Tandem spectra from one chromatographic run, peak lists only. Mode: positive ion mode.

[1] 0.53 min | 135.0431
55.935; 100 / 53.936; 15 / 65.014; 13 / 50.017; 13 / 67.042; 10 / 51.025; 6 / 60.983; 6 / 52.028; 6 / 73.007; 5

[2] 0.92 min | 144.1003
51.021; 100 / 75.021; 43 / 55.933; 37 / 128.954; 36 / 65.036; 25 / 77.038; 23 / 128.047; 16

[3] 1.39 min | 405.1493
69.026; 100 / 91.045; 85 / 67.046; 75 / 94.999; 58 / 92.048; 58 / 128.047; 47 / 155.070; 43 / 160.058; 42 / 95.037; 42 / 115.044; 37 / 55.012; 36 / 121.090; 35 / 109.051; 34 / 99.079; 31

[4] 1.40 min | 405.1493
117.059; 100 / 77.029; 80 / 91.042; 56 / 105.065; 54 / 56.006; 53 / 122.054; 47 / 96.067; 45 / 79.046; 45 / 105.055; 42 / 162.009; 41 / 89.026; 38 / 142.054; 38 / 168.049; 31 / 56.043; 29

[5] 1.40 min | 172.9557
74.007; 100 / 75.013; 19 / 72.999; 11

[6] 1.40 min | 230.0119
74.007; 100 / 108.972; 37 / 75.014; 15 / 109.978; 8 / 110.967; 5 / 84.974; 4

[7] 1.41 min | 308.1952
58.058; 100 / 84.034; 94 / 56.043; 73 / 56.008; 20 / 85.039; 10 / 83.039; 9 / 69.060; 8 / 145.051; 5 / 81.021; 5 / 59.061; 5 / 133.088; 4 / 57.047; 4

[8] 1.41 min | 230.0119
74.006; 100 / 108.971; 34 / 75.013; 16 / 110.968; 10

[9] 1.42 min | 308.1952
56.043; 100 / 58.059; 90 / 84.034; 77 / 56.008; 19 / 81.061; 13 / 57.045; 12 / 86.039; 11 / 56.957; 9 / 122.078; 9 / 55.052; 7 / 167.059; 5 / 93.051; 5 / 121.057; 5 / 205.861; 5

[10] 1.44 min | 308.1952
58.057; 100 / 84.035; 49 / 56.042; 40 / 56.005; 31 / 77.029; 20 / 141.057; 18 / 55.044; 15 / 79.042; 12 / 68.041; 12 / 67.044; 11 / 70.055; 10 / 154.038; 10 / 53.030; 9 / 78.034; 8

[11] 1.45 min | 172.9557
74.005; 100 / 75.013; 34 / 72.998; 13 / 51.016; 13 / 63.018; 9 / 65.032; 8 / 60.977; 7 / 126.033; 5 / 67.044; 4 / 77.029; 4

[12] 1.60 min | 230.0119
74.028; 100 / 109.003; 32 / 75.035; 22 / 111.001; 14 / 110.004; 7

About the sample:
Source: Antarctic bacteria
MS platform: Agilent QTOF
Preparation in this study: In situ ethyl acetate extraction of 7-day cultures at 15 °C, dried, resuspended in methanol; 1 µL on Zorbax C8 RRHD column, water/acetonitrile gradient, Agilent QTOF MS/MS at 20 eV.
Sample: medium: ES
Data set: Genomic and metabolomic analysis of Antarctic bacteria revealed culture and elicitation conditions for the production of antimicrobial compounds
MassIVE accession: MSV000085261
